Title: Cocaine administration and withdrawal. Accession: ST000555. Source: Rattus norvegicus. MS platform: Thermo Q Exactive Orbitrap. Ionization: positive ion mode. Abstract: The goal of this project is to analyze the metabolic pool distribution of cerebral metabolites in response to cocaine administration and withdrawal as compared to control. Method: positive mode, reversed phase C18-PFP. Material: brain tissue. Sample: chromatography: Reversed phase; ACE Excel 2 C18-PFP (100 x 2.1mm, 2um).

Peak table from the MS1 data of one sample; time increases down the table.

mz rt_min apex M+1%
188.0 0.70 1.5e5 -
472.8 0.70 1.4e5 27
146.2 0.71 3.0e5 -
285.2 0.71 2.7e5 -
222.0 0.72 2.8e5 19
153.2 0.72 2.0e5 -
538.6 0.72 1.4e5 12
191.0 0.73 1.1e6 6
440.9 0.73 9.6e5 12
99.1 0.73 3.4e5 -
360.0 0.73 2.5e5 19
127.2 0.73 2.3e5 11
131.1 0.73 2.1e5 -
310.2 0.73 1.6e5 -
194.9 0.73 1.5e5 -
104.2 0.73 1.2e6 7
782.7 0.73 7.0e5 28
684.8 0.73 7.0e5 35
203.2 0.73 6.5e5 13
185.0 0.73 5.5e5 -
173.1 0.73 3.4e5 -
514.9 0.73 2.5e5 21
324.9 0.73 2.3e5 16
684.1 0.73 1.5e5 -
93.1 0.74 8.4e6 3
111.0 0.74 1.0e6 -
124.9 0.74 9.1e5 -
110.3 0.74 6.5e5 -
124.3 0.74 1.9e5 -
342.8 0.74 1.8e5 -
701.8 0.74 1.3e5 26
116.1 0.75 2.6e7 6
230.9 0.75 5.8e5 13
207.7 0.75 3.6e5 9
602.8 0.78 1.6e5 -
352.9 0.80 1.6e5 17
508.9 0.80 6.9e5 20
272.0 0.80 6.9e5 12
525.6 0.80 2.5e5 23
758.7 0.82 4.9e5 31
198.1 0.82 1.4e5 -
175.2 0.83 2.1e6 8
504.7 0.83 6.7e5 16
522.0 0.83 6.5e5 21
486.8 0.83 4.9e5 19
203.1 0.83 1.3e5 -
255.1 0.85 2.1e6 13
150.1 0.88 1.2e6 14
135.1 0.89 1.6e5 -
186.1 0.89 1.3e5 -
666.8 0.90 8.0e5 27
683.9 0.90 5.6e5 29
666.1 0.90 1.5e5 -
278.1 0.91 9.2e5 13
160.2 0.91 3.7e5 12
136.1 0.93 2.6e5 14
416.8 0.93 2.1e5 14
433.9 0.93 2.0e5 18
666.8 0.95 5.4e5 27
684.0 0.95 3.2e5 32
666.2 0.95 1.5e5 -
784.0 0.96 5.8e5 39
210.0 0.97 2.4e5 14
118.1 0.98 2.7e7 5
234.9 0.98 1.0e6 11
146.1 0.98 8.3e5 10
244.1 0.98 3.2e5 13
234.2 0.98 1.7e5 -
130.2 1.03 1.7e5 -
189.1 1.05 2.0e5 14
828.8 1.06 1.0e6 33
846.0 1.06 5.6e5 35
828.1 1.06 2.0e5 -
204.2 1.08 6.4e5 14
256.1 1.08 1.7e5 12
170.1 1.09 8.1e6 8
338.8 1.09 1.5e5 24
998.0 1.10 3.1e5 48
130.2 1.11 3.8e5 13
169.1 1.11 1.3e6 -
336.9 1.11 4.9e5 18
504.5 1.11 3.6e5 14
185.0 1.11 1.8e5 -
124.1 1.12 1.1e6 -
672.6 1.12 2.3e5 27
671.7 1.12 1.3e5 -
153.1 1.13 2.4e7 6
304.7 1.13 2.4e5 11
488.5 1.13 1.9e5 23
102.2 1.14 2.6e5 -
533.4 1.14 2.3e5 -
198.1 1.14 4.0e6 11
150.1 1.14 3.0e6 9
990.9 1.15 3.6e5 37
280.1 1.16 3.8e6 12
149.0 1.16 2.4e5 -
123.1 1.16 2.1e5 -
114.2 1.16 8.3e5 10
137.1 1.16 7.2e5 10
230.2 1.16 1.7e5 14
166.1 1.17 2.0e5 -
658.1 1.23 3.9e5 -
666.4 1.23 1.4e5 -
316.2 1.24 3.4e5 16
318.0 1.24 1.3e5 -
739.2 1.25 5.9e5 20
747.5 1.25 2.4e5 -
819.9 1.26 5.3e5 71
828.6 1.26 3.9e5 48
901.1 1.27 6.4e5 -
202.2 1.27 4.5e5 14
982.0 1.27 3.1e5 47
909.6 1.27 2.2e5 -
990.5 1.27 1.8e5 -
124.2 1.28 6.2e5 -
153.1 1.28 4.1e5 9
139.0 1.28 3.9e5 -
259.1 1.28 3.6e5 13
982.6 1.28 2.6e5 17
312.1 1.28 1.6e5 17
107.1 1.29 3.5e5 6
391.0 1.29 1.4e5 27
330.7 1.30 4.8e5 -
332.0 1.30 2.1e5 18
225.1 1.30 1.3e7 11
241.0 1.30 6.0e5 12
353.8 1.30 4.9e5 16
223.2 1.30 4.6e5 -
448.8 1.30 3.5e5 21
162.1 1.30 3.2e5 -
353.1 1.30 1.9e5 -
387.1 1.30 1.6e5 14
130.1 1.31 8.1e5 7
288.8 1.31 2.5e5 22
147.1 1.31 1.5e5 -
233.2 1.33 4.2e5 12
374.1 1.33 2.5e5 -
429.8 1.34 8.7e5 14
222.1 1.34 5.0e5 -
488.6 1.34 3.9e5 23
375.0 1.34 1.7e5 25
268.2 1.34 1.4e5 31
186.1 1.34 6.7e6 10
425.8 1.34 5.3e5 20
185.3 1.34 3.8e5 -
370.9 1.34 3.4e5 21
367.0 1.34 1.9e5 25
425.0 1.34 1.5e5 -
190.1 1.34 1.5e5 -
182.1 1.35 9.1e6 10
245.1 1.35 1.1e6 12
362.9 1.35 2.0e5 -
326.1 1.36 2.2e5 19
118.2 1.36 5.8e5 -
196.1 1.37 6.4e5 10
387.1 1.37 1.4e5 -
96.0 1.37 1.4e5 -
174.2 1.38 1.5e5 -
238.1 1.39 9.7e5 11
119.1 1.39 9.1e5 6
136.1 1.39 4.9e5 11
150.9 1.39 2.9e5 -
245.2 1.39 2.1e5 -
181.1 1.40 2.1e5 -
386.0 1.41 2.6e5 -
164.2 1.41 2.8e5 15
145.2 1.42 1.6e5 -
135.1 1.43 2.3e5 -
152.1 1.43 2.3e5 -
175.1 1.43 1.4e5 -
312.7 1.45 6.2e5 -
501.1 1.45 1.9e5 36
423.9 1.45 1.4e5 17
252.2 1.46 4.8e5 10
503.2 1.46 1.5e5 32
132.2 1.47 2.6e7 6
262.8 1.47 9.3e5 11
276.0 1.47 1.4e5 13
86.2 1.47 1.3e5 -
285.0 1.49 2.0e5 18
284.1 1.50 1.9e6 11
551.8 1.50 8.9e5 24
269.0 1.50 3.5e6 13
536.8 1.50 2.4e6 24
536.2 1.50 2.9e5 -
804.5 1.50 2.0e5 -
402.1 1.51 3.0e5 -
698.9 1.51 1.8e5 25
135.1 1.51 3.0e7 7
402.8 1.51 1.6e6 17
399.8 1.51 4.0e5 25
265.9 1.52 9.3e5 13
132.2 1.53 2.5e7 7
262.8 1.53 6.4e5 17
265.2 1.53 2.2e5 -
262.1 1.53 1.4e5 -
159.2 1.57 5.6e5 10
126.2 1.58 3.9e5 15
310.2 1.58 2.8e5 18
294.1 1.60 2.7e6 14
